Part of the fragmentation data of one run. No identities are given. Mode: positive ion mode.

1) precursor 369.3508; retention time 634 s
LARGE, >50%:
369.3492
MEDIUM, 15-50%:
95.0849 / 109.1061 / 135.1174 / 147.1194 / 161.1302 / 217.1940
SMALL, <15%:
93.0731 / 174.0356 / 187.1488 / 257.2411 / 325.3302 / 331.2661 / 367.1423

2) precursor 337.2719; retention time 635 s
LARGE, >50%:
337.2707
SMALL, <15%:
153.1297 / 154.1292 / 193.1544 / 196.1359 / 228.9393 / 241.1956 / 285.1136 / 290.8922 / 304.2361 / 307.0159 / 307.3154 / 329.2011 / 335.2567

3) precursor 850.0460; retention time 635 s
LARGE, >50%:
807.9990
MEDIUM, 15-50%:
184.0727 / 850.0474
SMALL, <15%:
87.0470 / 185.0808 / 242.9902 / 328.9744 / 491.2487 / 497.2646 / 563.9603 / 675.9658 / 693.9984 / 807.9088 / 809.0071

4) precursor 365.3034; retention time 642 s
LARGE, >50%:
365.3029
SMALL, <15%:
109.0991 / 121.1006 / 125.1306 / 185.0350 / 203.0184 / 250.2412 / 263.1142 / 281.2557 / 295.7279 / 323.2269 / 347.3283 / 363.1769 / 363.2901

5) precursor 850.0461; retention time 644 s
LARGE, >50%:
808.0013 / 850.0466
MEDIUM, 15-50%:
184.0747 / 808.9966
SMALL, <15%:
87.0413 / 245.9382 / 431.9532 / 503.9486 / 512.2423 / 563.9669 / 675.9404 / 675.9869 / 693.9804 / 846.5577

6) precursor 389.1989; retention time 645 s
LARGE, >50%:
174.9911 / 239.0605 / 389.2025
MEDIUM, 15-50%:
146.9954 / 171.0318 / 179.0114 / 183.0302 / 189.0092 / 199.0234 / 205.0180 / 241.0495 / 253.0815 / 277.0729 / 293.1006

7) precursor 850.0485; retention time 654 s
LARGE, >50%:
808.0015
MEDIUM, 15-50%:
184.0748 / 809.0067 / 850.0449
SMALL, <15%:
247.9319 / 315.9337 / 489.2965 / 563.9570 / 675.9849 / 676.9758 / 694.0156 / 807.9061 / 846.6423 / 847.6071

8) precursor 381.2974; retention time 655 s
LARGE, >50%:
381.2965
SMALL, <15%:
127.1478 / 145.0132 / 155.0314 / 156.9978 / 199.0302 / 229.0224 / 229.1035 / 247.9994 / 339.1844 / 341.1803 / 357.1935 / 358.2189 / 379.2917

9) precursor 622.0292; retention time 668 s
LARGE, >50%:
622.0311
SMALL, <15%:
194.1112 / 226.2264 / 247.8337 / 254.9221 / 269.9399 / 351.9609 / 461.1676 / 475.9829 / 477.9950 / 540.0033 / 558.0001 / 619.3586 / 620.4725

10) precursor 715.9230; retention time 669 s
LARGE, >50%:
184.0717 / 204.0850 / 264.2697 / 575.5018
MEDIUM, 15-50%:
126.0564 / 186.0787 / 265.2720 / 407.1684 / 520.5151 / 576.5046
SMALL, <15%:
123.1152 / 138.0553 / 205.0894 / 280.2729

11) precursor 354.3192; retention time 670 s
LARGE, >50%:
184.0728
MEDIUM, 15-50%:
264.2760 / 331.2977 / 343.2841 / 343.7874 / 354.3216
SMALL, <15%:
75.0270 / 95.0204 / 117.0740 / 131.0897 / 171.0525 / 185.0809 / 332.3027 / 345.1913

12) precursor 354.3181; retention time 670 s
LARGE, >50%:
184.0735 / 264.2691 / 331.3059
MEDIUM, 15-50%:
265.2732 / 332.3026 / 343.2966 / 343.7874 / 344.2825 / 349.3144 / 354.3174
SMALL, <15%:
75.0262 / 125.0013 / 185.0752 / 313.2930

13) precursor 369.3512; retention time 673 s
LARGE, >50%:
111.1152 / 132.0880 / 133.0966 / 135.1184 / 147.1165 / 148.1211 / 161.1311 / 163.1473 / 200.1549 / 229.1891 / 233.2240 / 264.2642 / 324.2548 / 367.2771

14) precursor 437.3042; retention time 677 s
LARGE, >50%:
169.0265
MEDIUM, 15-50%:
113.0001
SMALL, <15%:
85.1030 / 97.1026 / 115.0097 / 125.1338 / 149.0144 / 187.0360 / 244.2703 / 325.3055 / 380.0528 / 393.7544 / 407.2599 / 435.3162

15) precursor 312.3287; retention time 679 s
LARGE, >50%:
312.3293
MEDIUM, 15-50%:
88.0777 / 225.0454 / 310.3092
SMALL, <15%:
128.1040 / 130.1073 / 135.1155 / 156.9854 / 170.1615 / 176.9681 / 213.9456 / 269.2907 / 273.1901 / 294.2513

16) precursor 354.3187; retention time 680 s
LARGE, >50%:
184.0750 / 264.2699
MEDIUM, 15-50%:
184.0469 / 331.3011 / 343.2894 / 354.3202
SMALL, <15%:
77.0406 / 83.0795 / 89.0447 / 95.0147 / 131.0901 / 313.2956 / 332.3033 / 343.7896

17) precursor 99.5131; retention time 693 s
LARGE, >50%:
88.0076 / 97.0099

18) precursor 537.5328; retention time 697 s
LARGE, >50%:
282.2801 / 537.5368
MEDIUM, 15-50%:
283.2827
SMALL, <15%:
78.0750 / 87.0451 / 99.0391 / 264.2679 / 281.2921 / 284.2861 / 299.3056 / 300.3123 / 301.0137 / 307.9929 / 340.8526

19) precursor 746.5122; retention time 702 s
LARGE, >50%:
184.0740 / 602.5244 / 746.5071
MEDIUM, 15-50%:
164.0085 / 279.2716 / 601.5175 / 609.5200 / 703.4717 / 704.4778 / 743.5421 / 744.5519
SMALL, <15%:
385.2755 / 603.5317 / 605.4827

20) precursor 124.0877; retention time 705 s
LARGE, >50%:
124.0872
SMALL, <15%:
115.9688

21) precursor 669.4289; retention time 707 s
LARGE, >50%:
669.4308
MEDIUM, 15-50%:
184.0739 / 666.9558 / 667.4543
SMALL, <15%:
87.0439 / 200.1229 / 279.2729 / 311.2573 / 339.2891 / 341.1924 / 646.4405 / 646.9508 / 666.7936 / 667.1126

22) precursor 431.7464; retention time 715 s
LARGE, >50%:
86.0955 / 124.9997 / 140.9853 / 184.0720 / 382.1668 / 385.1715
MEDIUM, 15-50%:
116.9839 / 174.9931 / 189.0047 / 228.9364 / 248.0340 / 264.0663 / 429.2632 / 429.3029

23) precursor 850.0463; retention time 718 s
LARGE, >50%:
807.9991
MEDIUM, 15-50%:
184.0721 / 809.0032 / 850.0511
SMALL, <15%:
118.0905 / 185.0842 / 236.9558 / 430.3192 / 431.9426 / 623.4923 / 675.9740 / 805.5573 / 846.5970 / 846.9687

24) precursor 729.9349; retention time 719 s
LARGE, >50%:
282.2790 / 554.5162 / 572.5247
MEDIUM, 15-50%:
184.0743 / 264.2700 / 300.2919
SMALL, <15%:
186.0796 / 204.0878 / 252.2703 / 265.2550 / 318.3033 / 536.5013 / 555.5235 / 573.5339

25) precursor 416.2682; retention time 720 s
LARGE, >50%:
395.7560 / 404.7581
MEDIUM, 15-50%:
97.0304 / 146.0054 / 154.0161 / 170.0473 / 188.0244 / 394.7446 / 396.2511 / 396.3811 / 397.2574 / 405.2622 / 405.7567 / 406.7612

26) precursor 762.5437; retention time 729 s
LARGE, >50%:
184.0742 / 385.2769 / 762.5408
MEDIUM, 15-50%:
101.0714 / 125.0018 / 378.2777 / 386.2731 / 625.5190
SMALL, <15%:
95.0864 / 117.0934 / 175.1336 / 508.2940 / 621.5251 / 622.5316

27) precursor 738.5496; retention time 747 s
LARGE, >50%:
184.0734 / 738.5501
MEDIUM, 15-50%:
597.4898
SMALL, <15%:
87.0433 / 124.9986 / 186.0777 / 237.2251 / 279.2736 / 361.2720 / 598.4857 / 601.5245 / 734.5753 / 735.4538 / 735.5439

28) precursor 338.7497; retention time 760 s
LARGE, >50%:
337.1070
MEDIUM, 15-50%:
116.9774 / 158.0058 / 307.2401 / 318.2375
SMALL, <15%:
155.0066 / 184.9861 / 230.0598 / 238.0840 / 310.2258 / 316.7473 / 319.2236 / 323.1496 / 329.2482

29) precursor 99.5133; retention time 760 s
LARGE, >50%:
97.0094
MEDIUM, 15-50%:
88.0052

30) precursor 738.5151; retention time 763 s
LARGE, >50%:
184.0748 / 361.2759 / 597.4875
MEDIUM, 15-50%:
185.0773 / 313.2745 / 378.2817 / 598.4907 / 734.5635 / 735.4491 / 735.5671
SMALL, <15%:
157.1217 / 186.0789 / 362.2768 / 735.4796

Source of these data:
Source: Mus musculus
Mass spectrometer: Bruker impact HD (Q-TOF)
Preparation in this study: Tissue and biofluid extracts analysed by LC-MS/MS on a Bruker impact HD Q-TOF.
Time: embryonic day 17.5
Treatment: saline (vehicle control)
Material: colon
Data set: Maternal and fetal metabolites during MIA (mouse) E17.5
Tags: Microbiome, pregnancy, fetomaternal
